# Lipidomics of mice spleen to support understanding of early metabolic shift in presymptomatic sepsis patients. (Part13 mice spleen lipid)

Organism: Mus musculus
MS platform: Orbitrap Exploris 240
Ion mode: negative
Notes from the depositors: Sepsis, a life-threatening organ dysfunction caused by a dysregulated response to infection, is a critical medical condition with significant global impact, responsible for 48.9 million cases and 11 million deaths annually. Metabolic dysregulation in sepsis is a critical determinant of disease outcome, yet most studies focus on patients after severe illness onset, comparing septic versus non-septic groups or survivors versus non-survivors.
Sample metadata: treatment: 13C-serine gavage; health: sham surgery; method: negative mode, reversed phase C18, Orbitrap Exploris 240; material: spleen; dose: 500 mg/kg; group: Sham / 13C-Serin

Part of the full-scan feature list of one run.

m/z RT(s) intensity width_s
1026.161 547 7.7e5 12
752.522 547 5.0e5 10
816.515 547 4.7e5 14
956.121 547 3.2e5 10
207.976 547 2.5e5 43
946.473 547 1.5e5 15
241.946 547 1.1e5 5
801.126 547 2.2e5 9
1073.165 547 2.1e5 14
802.126 547 1.9e5 7
982.117 547 1.4e5 12
522.195 547 1.1e5 24
953.121 548 6.3e5 10
1072.167 548 1.9e5 13
983.536 548 1.9e5 12
202.079 549 8.4e5 21
770.531 549 3.2e5 12
862.519 549 3.1e5 12
836.518 549 3.1e5 12
951.233 549 3.0e5 23
766.538 549 2.5e5 12
1482.091 549 2.4e5 9
957.120 549 1.7e5 9
954.231 549 1.2e5 21
914.533 549 6.0e5 12
976.505 549 5.6e5 13
1106.463 549 1.6e5 13
791.542 549 1.6e5 8
1074.166 549 1.2e5 12
795.550 550 3.7e5 12
898.493 550 1.8e5 10
1037.474 550 1.5e5 13
1045.496 550 1.4e5 13
718.538 550 1.4e5 7
984.544 550 1.1e5 19
909.521 551 6.2e5 11
892.540 551 2.2e5 10
930.504 551 1.4e5 12
966.479 551 1.3e5 12
924.490 551 1.3e5 12
992.476 551 1.3e5 12
914.475 551 1.3e5 9
768.531 551 8.1e5 10
1038.476 551 2.4e5 14
346.018 551 2.3e5 72
231.932 551 1.5e5 43
239.903 551 1.4e5 48
208.977 551 1.3e5 30
221.025 552 8.0e5 43
830.522 552 3.8e5 12
814.596 552 3.8e5 12
848.553 552 3.3e5 12
878.486 552 2.4e5 16
969.486 552 2.1e5 12
494.245 552 1.7e5 45
837.522 552 1.4e5 12
760.528 552 1.2e5 12
982.521 553 1.3e5 13
1044.492 553 2.1e5 14
860.542 554 1.4e5 10
922.513 555 1.2e5 9
256.955 555 7.9e5 130
881.608 555 1.8e5 18
229.874 562 2.3e5 132
299.002 562 4.3e5 129
210.950 563 8.6e5 133
271.921 563 1.7e5 52
228.960 563 1.1e5 111
204.974 564 1.8e5 26
698.512 565 8.6e5 11
1063.489 565 1.2e5 14
724.528 566 7.5e5 12
1002.520 566 4.2e5 15
1009.549 566 1.3e5 15
889.544 566 1.3e5 15
918.555 566 1.2e5 13
804.674 566 1.1e5 12
796.547 567 2.0e5 16
934.533 568 8.1e5 14
1085.128 568 6.4e5 10
888.535 568 1.8e5 13
801.612 568 1.2e5 10
794.547 568 5.0e5 15
821.565 568 2.1e5 15
956.523 568 1.4e5 12
1008.538 568 1.1e5 14
856.537 569 2.8e5 14
924.508 569 1.5e5 16
995.502 569 1.4e5 14
1040.140 569 1.1e5 5
940.549 570 4.0e5 14
1070.507 570 1.9e5 15
1132.479 570 1.6e5 13
936.538 570 1.3e5 14
995.187 570 1.2e5 10
1004.218 570 1.1e5 10
1003.523 570 2.4e5 16
935.212 570 2.3e5 10
1064.492 570 1.9e5 15
990.165 571 6.1e5 10
889.251 571 1.4e5 8
728.523 571 1.1e5 8
889.197 572 3.0e5 8
864.164 572 1.4e5 9
975.263 572 1.2e5 8
962.078 572 4.3e5 8
933.214 572 2.8e5 10
1030.116 572 1.9e5 10
994.180 572 1.7e5 9
1005.218 572 1.4e5 8
996.187 572 1.3e5 10
1020.090 572 1.2e5 9
921.150 573 3.4e5 10
1009.123 573 3.3e5 12
876.145 573 2.3e5 14
865.162 573 1.4e5 8
943.184 574 7.0e5 10
970.202 574 4.2e5 10
960.079 574 2.9e5 9
875.144 574 2.6e5 12
976.100 574 2.5e5 9
863.163 574 1.9e5 9
968.111 574 1.1e5 10
1006.124 574 6.7e5 12
996.095 574 4.1e5 11
977.171 574 3.5e5 10
440.889 574 1.7e5 14
818.530 574 1.1e5 11
922.151 575 3.1e5 11
827.628 575 1.7e5 10
760.528 576 2.5e5 10
1046.014 576 1.3e5 8
1095.219 577 1.4e5 9
983.224 577 1.2e5 11
774.544 578 5.1e5 11
801.126 579 2.0e5 12
982.225 579 1.5e5 11
981.224 579 1.4e5 12
252.997 580 1.6e5 83
595.100 580 1.5e5 11
661.369 581 9.3e5 8
699.343 581 2.3e5 7
834.526 581 1.2e5 9
697.346 581 2.0e5 7
492.109 581 1.8e5 53
810.526 581 1.5e5 12
872.498 581 1.2e5 11
536.504 581 1.1e5 8
671.398 582 7.0e5 9
652.473 582 2.9e5 8
664.370 583 2.0e5 9
768.545 583 2.1e5 10
1028.160 583 1.7e5 27
877.214 583 1.2e5 8
1059.565 583 1.1e5 12
984.548 584 5.5e5 12
681.427 584 2.9e5 10
845.565 584 1.9e5 11
926.513 584 1.6e5 11
595.487 584 1.6e5 8
904.518 584 1.1e5 12
858.526 585 6.1e5 11
1052.535 585 3.1e5 13
990.566 585 2.7e5 13
921.500 585 2.4e5 11
988.484 585 2.0e5 11
491.359 585 1.6e5 14
1114.506 585 1.4e5 11
938.553 585 1.3e5 11
1120.524 585 1.3e5 13
1085.128 585 6.5e5 9
1013.088 585 3.2e5 7
743.138 585 2.1e5 9
461.116 586 2.6e5 8
776.556 586 2.3e5 11
593.122 586 1.9e5 10
920.496 587 3.9e5 11
996.076 587 2.2e5 13
846.560 587 1.8e5 13
1053.539 587 1.8e5 12
848.498 587 1.3e5 12
1045.517 587 1.3e5 12
968.570 587 1.3e5 12
297.047 587 1.2e5 11
986.554 587 1.1e5 11
844.562 587 3.7e5 11
859.529 587 3.0e5 12
924.584 587 1.9e5 11
995.074 587 1.8e5 11
906.554 587 1.8e5 11
871.580 587 1.6e5 12
912.549 587 1.6e5 11
894.155 588 2.5e5 23
899.581 588 1.6e5 12
991.569 588 1.4e5 12
896.153 589 1.3e5 16
898.578 591 2.7e5 14
997.077 591 1.7e5 11
963.119 591 5.3e5 9
984.042 591 3.6e5 8
